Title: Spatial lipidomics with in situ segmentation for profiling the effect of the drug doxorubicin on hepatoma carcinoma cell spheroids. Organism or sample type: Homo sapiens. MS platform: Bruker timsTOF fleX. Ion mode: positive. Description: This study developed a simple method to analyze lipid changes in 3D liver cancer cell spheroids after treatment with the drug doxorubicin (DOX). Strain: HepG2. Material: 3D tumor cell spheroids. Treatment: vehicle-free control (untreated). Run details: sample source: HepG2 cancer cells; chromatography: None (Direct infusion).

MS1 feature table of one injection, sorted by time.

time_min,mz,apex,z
7.73,381.813,2.7e4,-
7.73,495.708,2.0e4,-
7.73,360.701,1.4e4,-
7.73,246.806,1.1e4,-
7.73,364.810,9.6e3,1
7.73,610.609,7.9e3,-
7.73,494.715,6.3e3,-
7.73,245.798,4.7e3,-
7.73,250.916,5.9e3,1
7.73,496.715,2.1e4,-
7.73,495.707,9.4e3,-
7.73,283.057,5.1e3,1
7.74,395.111,8.5e3,-
7.75,732.544,1.2e4,1
7.75,786.590,7.1e3,-
7.75,758.559,6.3e3,1
7.76,760.575,1.5e4,1
7.76,706.529,8.2e3,1
7.76,734.559,6.1e3,-
7.76,273.035,1.0e4,-
7.77,760.575,1.5e4,-
7.78,382.820,1.4e4,-
7.78,381.813,8.6e3,-
7.78,246.806,5.6e3,-
7.78,732.544,1.0e4,1
7.78,734.559,1.0e4,1
7.78,706.529,9.8e3,1
7.78,761.578,6.9e3,-
7.78,754.526,5.5e3,-
7.78,786.590,5.3e3,1
7.78,728.511,5.1e3,-
7.78,782.557,9.4e3,1
7.78,756.541,5.4e3,1
7.78,758.559,4.7e3,1
7.80,706.529,1.1e4,1
7.80,734.559,8.7e3,1
7.80,754.526,6.1e3,1
7.80,728.511,5.0e3,1
7.80,760.575,2.0e4,1
7.80,732.544,1.6e4,1
7.80,758.560,7.5e3,1
7.81,273.035,1.6e4,1
7.81,457.013,5.2e3,-
7.81,311.240,4.8e3,1
7.82,808.573,4.9e3,1
7.82,786.591,6.6e3,-
7.82,457.013,6.3e3,1
7.83,382.820,1.3e4,1
7.83,496.715,1.1e4,-
7.83,381.813,8.2e3,-
7.83,395.111,1.0e4,1
7.83,261.084,5.1e3,1
7.83,381.813,1.5e4,-
7.83,273.035,2.5e4,1
7.83,732.544,7.3e3,-
7.84,361.967,9.5e3,-
7.84,433.233,5.9e3,1
7.84,273.036,2.7e4,1
7.84,433.233,7.6e3,1
7.84,495.708,2.2e4,-
7.84,246.806,1.1e4,-
7.84,364.810,1.0e4,-
7.84,360.701,1.0e4,-
7.84,610.610,9.9e3,1
7.84,494.716,7.5e3,-
7.84,250.916,5.8e3,-
7.84,452.726,5.4e3,1
7.85,457.014,7.6e3,1
7.86,283.056,1.0e4,1
7.86,381.813,2.6e4,-
7.86,495.708,1.3e4,-
7.86,360.701,5.2e3,-
7.87,395.111,9.0e3,-
7.87,382.820,1.9e4,-
7.87,381.813,1.4e4,-
7.87,495.708,6.0e3,-
7.87,496.715,1.3e4,-
7.87,357.973,8.6e3,1
7.87,344.965,5.5e3,1
7.87,375.983,4.9e3,1
7.87,361.967,1.4e4,1
7.87,333.014,9.6e3,1
7.87,283.057,8.6e3,-
7.89,382.821,1.3e4,-
7.89,496.715,1.1e4,-
7.89,381.813,5.7e3,-
7.89,457.013,5.0e3,-
7.89,786.590,6.1e3,-
7.89,733.548,5.5e3,-
7.90,760.575,1.4e4,-
7.90,732.544,1.1e4,-
7.90,754.526,6.7e3,1
7.90,758.559,5.3e3,-
7.91,761.578,6.8e3,1
7.93,381.813,1.1e4,-
7.93,706.529,8.0e3,1
7.93,734.559,7.7e3,1
7.93,495.708,6.7e3,-
7.93,496.715,1.9e4,1
7.93,382.820,1.8e4,1
7.93,360.701,4.9e3,-
7.93,246.806,4.7e3,-
7.93,782.557,1.1e4,1
7.93,756.541,5.1e3,1
7.94,728.511,5.2e3,-
7.94,273.036,8.3e3,1
7.96,786.590,5.7e3,1
7.97,395.111,1.5e4,1
7.97,283.065,1.0e4,1
7.97,261.084,7.0e3,1
7.98,357.973,8.6e3,1
7.98,375.983,5.3e3,1
7.99,361.967,1.3e4,1
7.99,344.965,5.9e3,1
7.99,433.233,4.9e3,1
7.99,357.973,6.8e3,1
7.99,250.916,5.2e3,-
7.99,457.013,6.1e3,1
8.00,283.056,8.7e3,-
8.01,360.701,8.7e3,-
8.01,246.806,8.4e3,-
8.01,273.035,2.6e4,-
8.02,357.973,8.7e3,1
8.02,247.085,4.8e3,-
8.02,375.983,4.7e3,1
8.02,250.916,6.6e3,-
8.02,457.014,4.7e3,-
8.02,333.014,7.0e3,1
8.02,366.104,1.1e4,-
8.03,395.111,6.9e3,1
8.04,760.575,1.4e4,1
8.04,732.544,1.2e4,1
8.04,273.035,1.0e4,1
8.04,786.590,6.6e3,1
8.04,758.559,5.7e3,1
8.05,754.526,6.5e3,-
8.05,783.560,5.3e3,-
8.06,782.557,1.2e4,-
8.06,706.529,7.5e3,1
8.06,734.559,7.1e3,1
8.06,273.035,1.7e4,1
8.07,728.511,5.5e3,-
8.07,756.541,5.3e3,1
8.08,457.014,6.3e3,-
8.09,273.036,6.6e3,-
8.11,732.545,1.2e4,1
8.11,786.591,7.7e3,1
8.11,758.560,5.9e3,1
8.11,457.014,4.6e3,1
8.12,395.111,9.4e3,-
8.12,261.084,5.1e3,1
8.12,381.813,6.2e3,-
8.12,184.070,2.2e4,1
8.13,361.967,1.4e4,-
8.13,433.233,8.1e3,1
8.13,362.973,6.0e3,1
8.13,344.965,6.0e3,1
8.13,245.041,4.6e3,-
8.13,357.973,7.4e3,1
8.14,395.111,1.2e4,1
8.15,283.056,6.2e3,1
8.16,333.014,7.2e3,-
8.16,247.085,5.2e3,1
8.16,357.973,5.2e3,1
8.16,381.813,2.2e4,-
8.16,495.708,1.7e4,-
8.16,246.806,8.9e3,-
8.16,364.811,7.9e3,1
8.16,610.610,6.8e3,-
8.16,360.701,6.8e3,-
8.16,494.716,6.2e3,-
8.17,395.111,8.6e3,1
8.17,283.057,5.7e3,-
8.20,758.559,5.0e3,1
8.20,786.590,4.7e3,1
8.20,273.036,1.4e4,1
8.20,732.545,1.1e4,1
8.20,760.575,1.5e4,1
8.20,782.557,1.1e4,1
8.20,706.529,8.5e3,-
8.20,754.526,6.2e3,1
8.20,728.511,5.2e3,1
8.20,810.588,4.7e3,1
8.20,734.559,7.3e3,1
8.21,395.111,6.1e3,-
8.23,782.557,1.2e4,1
8.23,734.559,8.0e3,1
8.23,754.526,6.5e3,1
8.23,756.541,6.3e3,1
8.23,728.511,6.2e3,1
8.23,760.575,1.5e4,-
8.23,732.544,1.2e4,1
8.23,706.529,1.1e4,1
8.23,273.035,1.0e4,-
8.23,496.715,7.6e3,-
8.23,311.240,7.1e3,1
8.23,382.820,6.9e3,-
8.23,381.813,4.7e3,-
8.24,273.036,1.2e4,1
8.24,758.559,4.9e3,1
